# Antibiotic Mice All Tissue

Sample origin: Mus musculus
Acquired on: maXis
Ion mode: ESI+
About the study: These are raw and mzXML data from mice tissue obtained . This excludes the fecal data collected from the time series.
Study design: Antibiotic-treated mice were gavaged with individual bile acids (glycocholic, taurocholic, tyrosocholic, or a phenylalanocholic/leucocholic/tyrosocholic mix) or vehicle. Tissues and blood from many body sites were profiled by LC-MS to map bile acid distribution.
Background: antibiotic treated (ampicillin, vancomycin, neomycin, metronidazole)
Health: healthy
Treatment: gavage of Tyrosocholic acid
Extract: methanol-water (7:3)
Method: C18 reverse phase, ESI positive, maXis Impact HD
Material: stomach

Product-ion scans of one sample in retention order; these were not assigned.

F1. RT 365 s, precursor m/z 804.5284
104.1044:18 431.2158:27 432.2144:13 468.3050:4 490.2098:3 490.2846:100 491.2931:35 492.2941:8

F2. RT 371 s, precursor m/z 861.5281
216.0596:4 238.2473:5 256.2572:4 311.1943:4 311.2561:73 312.2610:15 391.2271:8 392.2325:7 392.2531:7 410.2646:47 411.2635:14 434.2083:3 434.2669:25 435.2625:8 452.2137:4 452.2733:100 453.2777:22 454.2793:4

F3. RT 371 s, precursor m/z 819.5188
104.1065:5 155.0072:7 159.0862:6 184.0721:7 198.0573:4 238.2509:19 239.2307:4 239.2525:6 256.2630:14 311.2476:6 392.2569:9 393.2545:4 410.2632:100 411.2762:16 412.2573:5

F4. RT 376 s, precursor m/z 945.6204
104.1064:14 184.0716:12 452.3082:100 453.3133:21 454.3239:7 494.3205:89 495.3235:23 496.3266:4 945.6220:18

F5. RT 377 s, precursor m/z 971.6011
104.1076:7 184.0717:11 476.3134:4 494.3192:100 495.3244:28 496.3213:4

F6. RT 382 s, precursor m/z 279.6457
86.0949:11 104.1044:26 112.9908:9 124.9983:58 131.0040:12 136.9259:18 149.0102:11 154.9402:8 162.9448:9 172.9473:20 180.9574:11 181.0262:30 184.0715:100 190.9604:17 216.9752:13 228.9776:17 240.1024:8 241.1041:10

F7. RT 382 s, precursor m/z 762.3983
140.0698:10 152.0710:25 184.0724:30 188.0913:9 206.0975:8 220.0378:11 266.2788:4 276.0645:19 294.0607:5 350.1431:6 393.2577:5 438.2923:9 516.3051:100 517.3053:30 518.3104:5 546.3155:19 547.3086:5 564.3324:9

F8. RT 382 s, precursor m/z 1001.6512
104.1065:3 184.0718:64 185.0755:5 480.3426:10 481.3473:3 482.3201:35 483.3243:9 520.3358:100 521.3397:41 522.3429:9 1001.6514:19

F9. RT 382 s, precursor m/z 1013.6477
104.1081:12 184.0717:100 185.0708:10 337.2702:6 338.2714:4 478.2893:8 480.3353:7 482.3190:14 494.2153:7 494.3212:51 495.3239:28 496.3305:6 504.2994:8 520.3386:71 521.3415:28 542.3300:11 544.3322:8 1013.6447:18

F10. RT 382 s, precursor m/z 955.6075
184.0720:10 337.2722:30 338.2750:6 417.2383:3 460.2796:19 461.2828:5 478.2906:100 479.2941:25 480.3008:6 480.3396:10 482.3210:38 483.3259:4 520.3381:9

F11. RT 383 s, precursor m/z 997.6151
184.0715:69 185.0749:4 478.2908:4 480.3408:6 482.3189:11 520.3348:100 521.3383:24 522.3391:4

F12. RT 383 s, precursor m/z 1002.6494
104.1052:8 184.0716:100 185.0746:13 337.2709:12 385.2726:9 478.2890:42 479.2904:7 480.3449:29 481.3362:6 482.3203:49 483.3198:9 502.2922:20 508.2761:9 520.3378:48 521.3412:37 522.3396:14 526.2890:47 527.2908:12

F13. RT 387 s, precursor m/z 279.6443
93.0680:6 104.1053:23 112.9896:29 124.9962:31 130.9983:12 149.0108:14 162.9442:14 163.0136:7 172.9534:11 180.9580:11 184.0703:100 190.9609:11 198.9643:22 210.9680:14 216.9750:22 228.9778:13 240.0977:7 258.0391:7

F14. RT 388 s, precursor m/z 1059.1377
104.1051:23 184.0717:7 520.1932:5 520.2750:7 520.3352:100 521.3406:10 542.3176:45 543.3163:9 544.3317:74 545.3342:9 568.3312:6 569.3322:8 623.4366:12 647.4263:9 1039.7075:3 1059.1243:11

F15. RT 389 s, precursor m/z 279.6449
86.0937:8 104.1054:56 112.9899:16 118.9185:6 124.9977:25 130.9976:8 136.9306:19 149.0084:13 154.9423:12 162.9442:16 163.0145:7 172.9507:13 180.9539:15 184.0713:100 185.0755:16 198.9677:18 210.9665:15 216.9756:22

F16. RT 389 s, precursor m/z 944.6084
104.1062:8 184.0730:14 520.3370:100 521.3403:33 522.3440:4

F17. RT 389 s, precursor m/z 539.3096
86.0960:5 104.1055:73 146.9778:8 184.0707:10 337.2702:4 473.1943:4 483.2426:100 484.2391:5 502.2526:3 502.3234:12 503.3366:3 539.3088:4

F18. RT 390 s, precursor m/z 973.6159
104.1053:11 184.0698:9 502.3307:4 520.3347:100 521.3396:30 522.3426:8

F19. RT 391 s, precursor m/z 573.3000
95.0836:3 98.9833:9 155.0090:21 173.0195:4 184.0709:36 185.0748:5 239.2361:5 261.0330:4 313.2703:100 314.2726:17 315.2786:3

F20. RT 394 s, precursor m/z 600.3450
106.0631:12 122.0585:60 134.0593:11 140.0684:26 152.0688:33 170.0787:12 188.0892:100 189.0925:9 202.0242:6 206.1015:20 220.0352:59 266.2784:7 276.0588:50 277.0604:5 339.2853:7 516.3027:50 517.3059:17 546.3154:5

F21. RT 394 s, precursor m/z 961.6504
104.1060:4 184.0714:77 185.0743:4 454.2922:5 466.3237:100 467.3283:24 468.3352:8 496.3338:93 497.3375:26 498.3413:6 508.3315:3 961.6510:33

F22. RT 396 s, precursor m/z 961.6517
104.1068:12 184.0697:66 185.0752:7 313.2704:61 314.2709:15 393.2323:12 436.2730:26 454.2856:100 455.2908:21 466.3264:50 467.3269:12 496.3362:42 497.3365:14 504.3052:11 505.3154:6 506.3514:20 508.3333:15 961.6505:9

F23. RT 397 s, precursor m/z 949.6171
184.0718:85 185.0729:5 313.2711:7 436.2782:4 454.2914:22 496.3365:100 497.3390:21 498.3488:5

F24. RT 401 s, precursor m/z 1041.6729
104.1054:17 184.0683:11 478.3264:4 496.3314:95 497.3358:31 498.3371:3 528.3342:5 546.3485:100 547.3494:33 548.3539:4 599.4373:5 1041.6711:35

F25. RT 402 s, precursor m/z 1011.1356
104.1055:47 496.3329:40 497.3396:23 498.3397:9 510.3560:5 511.3513:5 517.8850:5 518.3148:100 519.3223:25 520.3381:11 599.4311:6 992.6650:6 1011.1389:25

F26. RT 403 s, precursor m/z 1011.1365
104.1057:22 496.3331:100 497.3378:33 498.3419:7 518.3147:37 519.3121:12 520.3434:3 1011.1469:4

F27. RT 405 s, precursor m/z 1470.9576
480.3013:22 496.3352:100 497.3407:20 498.3302:7 522.3468:42 523.3566:16 524.3565:8 959.6007:4 959.6462:5 960.4605:6 960.6276:4 975.6368:5 976.6155:4 991.6766:24 992.6786:12 1001.6317:9 1002.6559:5 1018.7137:9

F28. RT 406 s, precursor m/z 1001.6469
184.0712:77 480.3039:7 504.3367:4 520.3364:3 522.3495:100 523.3547:26 524.3550:5

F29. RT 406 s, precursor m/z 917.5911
339.2854:40 340.2879:10 419.2497:4 420.2799:3 438.2928:49 439.2959:12 462.2924:22 463.2964:5 480.3028:100 481.3059:24 482.3109:5

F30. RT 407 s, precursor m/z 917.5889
216.0617:4 266.2822:4 284.2908:5 308.2908:5 339.2854:58 340.2881:12 419.2500:5 420.2830:6 438.2935:56 439.2967:12 462.2928:23 463.2982:7 480.3038:100 481.3072:26 482.3111:6

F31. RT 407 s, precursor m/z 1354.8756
438.2910:100 439.2950:26 440.3034:5 480.3011:67 481.3039:27 496.3257:4 497.3318:3 520.3304:5 522.3495:21 523.3706:4 875.5850:32 876.5856:15 917.5928:40 918.5948:19 919.5969:8 961.5762:4

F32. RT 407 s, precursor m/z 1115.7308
438.2936:100 439.2968:22 440.2961:6 480.3043:20 481.3071:8 875.5806:12 876.5883:5 917.5939:6

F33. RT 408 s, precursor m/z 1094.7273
438.2929:100 439.2965:25 440.2975:4 875.5781:16 876.5837:7

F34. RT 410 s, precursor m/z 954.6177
104.1061:10 184.0698:14 438.2864:4 522.3501:100 523.3483:4

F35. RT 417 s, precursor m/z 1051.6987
104.1064:22 155.0029:4 184.0746:12 480.3430:100 481.3484:20 482.3574:18 483.3581:7 496.3770:5 502.3269:4 510.3506:6 544.3412:9 554.3561:7 554.4047:4 568.3342:5 572.2831:5 572.3685:94 573.3672:33 1051.7095:27

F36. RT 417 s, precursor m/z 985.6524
104.1049:12 184.0706:17 313.2729:4 480.3434:20 481.3504:6 502.3225:18 503.3235:4 504.3307:9 510.3527:7 522.3510:100 523.3487:20 524.3608:3

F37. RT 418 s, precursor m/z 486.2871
95.0834:5 98.9831:24 104.1064:11 105.1103:3 109.1010:5 124.9990:4 155.0088:20 173.0192:9 184.0724:10 239.2346:6 247.0559:3 257.2451:4 313.2702:100 314.2741:20

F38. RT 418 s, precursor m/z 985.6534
104.1073:21 184.0702:18 313.2701:22 443.2453:6 467.2672:7 480.3400:30 496.3162:11 496.3400:13 497.3346:18 502.3258:49 503.3344:17 504.3411:11 505.3360:6 520.3267:8 522.3511:100 523.3560:20 524.3474:6 560.3187:6

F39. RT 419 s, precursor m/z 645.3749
122.0579:16 134.0557:6 140.0687:15 152.0679:23 170.0798:10 188.0901:49 189.0937:6 206.0989:13 220.0368:13 276.0598:9 294.0720:9 341.3010:100 342.3021:25 349.2281:7 542.3215:12 543.3167:4 560.3337:19 561.3280:7

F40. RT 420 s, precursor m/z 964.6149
104.1031:3 313.2723:8 480.3399:100 481.3423:32 482.3557:21 483.3488:6 496.3330:3 502.3179:4

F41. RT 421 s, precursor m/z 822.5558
104.0821:5 104.1057:33 184.0727:10 221.1294:7 313.2250:5 443.2494:53 444.2586:11 445.2563:7 471.2867:11 473.2560:5 502.2133:8 502.3213:100 503.2817:7 503.3236:37 504.3383:14 505.3605:5 530.3506:41 532.3304:18

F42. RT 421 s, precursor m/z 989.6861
104.1064:19 184.0707:4 480.3414:100 481.3454:28 482.3483:13 492.3487:3 496.3358:4 502.3239:3 508.3720:41 509.3732:12 510.3526:66 511.3536:20 548.3647:7 987.7063:8 989.6856:17

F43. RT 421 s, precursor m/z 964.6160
104.1055:26 124.8453:6 184.0762:21 240.0833:5 341.2874:8 454.2995:7 480.2832:10 480.3372:100 481.3385:70 482.3560:42 483.3550:9 497.3439:6 509.3728:6 510.3007:10 510.3504:46 511.3549:23 530.3638:6 532.3322:13

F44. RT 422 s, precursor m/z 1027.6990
104.1054:18 184.0698:10 480.3411:100 481.3440:32 482.3546:14 483.3441:6 506.3569:6 508.3697:6 510.3495:8 511.3615:6 520.3338:4 522.3476:12 532.3369:5 548.3669:96 549.3688:20 550.3748:4 1027.7008:25

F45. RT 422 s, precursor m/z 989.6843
104.1059:15 184.0712:14 464.3119:3 480.3397:100 481.3449:25 482.3527:12 496.3398:9 506.3571:13 507.3609:5 508.3723:30 509.3763:10 510.3522:61 511.3525:12 512.3484:4 548.3685:19 549.3690:14 987.7018:6 989.6937:12

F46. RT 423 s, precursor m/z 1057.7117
104.1050:19 184.0726:23 263.2297:8 480.3217:8 506.3571:23 507.3670:9 508.3752:25 510.3535:52 511.3555:16 528.3455:8 532.3409:17 548.3679:100 549.3712:30 550.3673:13 570.3418:18 1053.7001:8 1055.7240:15 1057.7247:16

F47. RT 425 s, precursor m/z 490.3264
95.0849:23 98.9820:6 104.1114:7 121.0984:11 133.0981:7 135.1137:7 147.1148:11 155.0081:14 184.0736:11 185.0759:7 194.1889:6 216.0215:6 318.3136:100 319.3143:28 320.3263:8 336.3251:27 337.3289:13 416.2928:12

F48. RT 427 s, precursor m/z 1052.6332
106.1153:4 120.0757:3 280.2964:5 341.3029:12 342.3060:16 409.2058:3 426.1183:4 434.3099:6 452.3104:100 453.3137:18 454.3201:6 482.3260:4 490.3111:4 574.3672:4 583.3123:4 598.3914:11

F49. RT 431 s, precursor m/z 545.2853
104.1068:30 155.0051:9 184.0710:100 189.9867:6 207.9985:18 258.1059:8 260.0445:6 341.3032:31 342.3075:7 421.2676:5 422.2733:5 443.2554:10 461.2588:39 477.2177:12 478.2266:14 495.2295:6 530.3521:6 535.2474:8

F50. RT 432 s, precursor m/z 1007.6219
341.3019:32 342.3058:7 421.2641:6 464.3126:16 465.3127:4 482.3198:100 483.3236:25 484.3269:3 526.3092:7

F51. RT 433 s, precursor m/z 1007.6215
341.3023:32 342.3045:8 421.2675:5 464.3100:19 465.3151:5 482.3199:100 483.3234:26 484.3257:4 526.3067:5

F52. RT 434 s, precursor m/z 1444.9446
480.3430:4 482.3192:79 483.3230:15 484.3299:3 963.6337:100 964.6342:54 965.6405:16 966.6494:4 1444.9388:6

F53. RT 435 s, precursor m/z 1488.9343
480.3441:10 481.3457:6 482.3241:74 483.3247:29 494.3588:6 524.3647:100 525.3674:35 526.3029:7 526.3939:11 963.6391:71 964.6418:27 965.6522:8 1005.6934:23 1006.5916:6 1006.6884:19 1007.6340:19 1008.6362:8

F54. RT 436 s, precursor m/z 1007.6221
184.0714:62 341.3023:43 342.3085:13 421.2691:5 464.3090:19 465.3113:5 480.3453:8 482.3199:100 483.3239:28 484.3253:4 524.3671:77 525.3719:21 526.3049:7 526.3688:4

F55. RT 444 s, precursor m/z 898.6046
104.1062:21 487.2749:17 488.2789:5 546.3474:100 547.3518:31 548.3553:5

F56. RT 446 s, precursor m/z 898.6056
104.1036:19 466.3231:10 487.2729:18 488.2830:5 524.3679:5 546.3496:100 547.3489:25 548.3494:6

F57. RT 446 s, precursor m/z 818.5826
142.0246:3 155.0080:6 184.0699:5 198.0511:7 294.3113:18 295.3175:7 312.3220:15 313.3288:4 448.3137:14 449.3180:4 466.3257:100 467.3281:24 468.3367:4

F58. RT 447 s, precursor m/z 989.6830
104.1048:4 184.0715:6 466.3248:11 524.3658:100 525.3687:30 526.3710:5

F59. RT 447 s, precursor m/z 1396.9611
466.3249:100 467.3286:27 468.3399:4 931.6454:13 932.6417:5

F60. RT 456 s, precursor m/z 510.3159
86.0961:14 98.9821:11 104.1051:15 131.0008:21 135.1141:11 149.0091:15 155.0114:28 184.0722:54 184.1071:10 223.0456:37 292.3028:10 293.1768:21 311.1880:100 312.1906:10 329.1994:38 330.2086:9 338.3084:15 348.2472:10

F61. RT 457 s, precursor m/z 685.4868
219.2072:17 237.2196:92 238.2216:22 255.2254:14 311.2563:55 312.2589:13 327.1612:13 329.2635:30 351.2452:47 352.2487:78 353.2552:73 354.2573:44 357.2333:13 383.1859:40 385.1859:100 386.1875:19 387.1756:41 388.1817:14

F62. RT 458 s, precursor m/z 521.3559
104.1059:30 184.0717:100 237.2192:6 311.2521:3 385.1855:7 506.3581:3

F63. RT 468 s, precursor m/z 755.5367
184.0721:9 377.2632:36 378.2649:12 401.2637:100 402.2656:26 403.2735:5

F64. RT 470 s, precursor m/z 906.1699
374.2559:100 374.7576:43 375.2604:11 551.3940:58 551.8961:41 552.3987:17 552.8961:5

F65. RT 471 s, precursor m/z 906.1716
369.3358:5 373.7704:3 374.2545:100 374.7568:56 375.2555:12 375.7629:4 376.2675:4 378.2122:3 518.3358:3 551.3964:77 551.8935:35 552.3977:13 552.8961:4 553.3970:7 554.3331:4 627.5331:9 628.5463:4

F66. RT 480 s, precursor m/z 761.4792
156.0742:4 184.0722:100 185.0723:10 377.2635:13 378.2698:12 403.2781:16 404.2837:12 405.2836:3 483.2462:6 664.4174:3 761.4824:22

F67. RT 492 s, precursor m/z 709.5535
184.0711:5 353.2637:100 354.2673:15 377.2635:43 378.2658:13 379.2780:79 380.2829:16

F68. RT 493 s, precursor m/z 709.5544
184.0716:3 353.2637:100 354.2663:22 379.2788:74 380.2831:19 381.2877:3

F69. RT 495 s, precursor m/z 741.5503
184.0728:15 247.2398:7 253.1348:6 265.2492:19 339.2898:11 357.2932:6 379.2789:55 380.2840:100 381.2857:88 382.2891:21 384.2655:6 385.2608:41 385.7610:28 386.2568:27 386.7576:12 387.2556:7 413.2162:27 415.2150:9

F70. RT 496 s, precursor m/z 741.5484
184.0711:11 247.2469:6 265.2497:13 339.2864:7 357.2974:7 379.2786:56 380.2834:100 381.2856:77 382.2920:25 384.1909:4 385.2563:41 385.7601:18 386.2594:17 411.2144:5 413.2175:17 414.2101:6 415.2103:7 738.4911:6

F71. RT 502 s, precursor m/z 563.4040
95.0836:13 163.1483:8 184.0721:15 231.0191:18 245.0261:21 246.0334:8 247.0252:15 247.2392:20 259.0438:9 265.2513:75 266.2570:10 287.0809:8 315.1141:14 339.2871:30 413.2171:100 414.2204:29 415.2087:34 416.2283:12

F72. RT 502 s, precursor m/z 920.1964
265.2495:49 283.2589:12 339.2845:33 357.2964:78 358.3015:20 385.2590:100 385.7593:37 386.2588:28 386.7587:29 387.2538:13 411.2105:13 413.2178:48 414.2201:12 415.2126:22 419.2172:11 563.4070:20 563.8958:26 564.4026:16

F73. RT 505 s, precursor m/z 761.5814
113.0002:4 169.0253:3 184.0710:100 377.2697:3 379.2831:14 405.2907:17

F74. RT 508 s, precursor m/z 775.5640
184.0729:9 377.2625:5 379.2794:16 419.1927:4 419.2756:100 420.2298:3 420.2805:24 421.2858:7
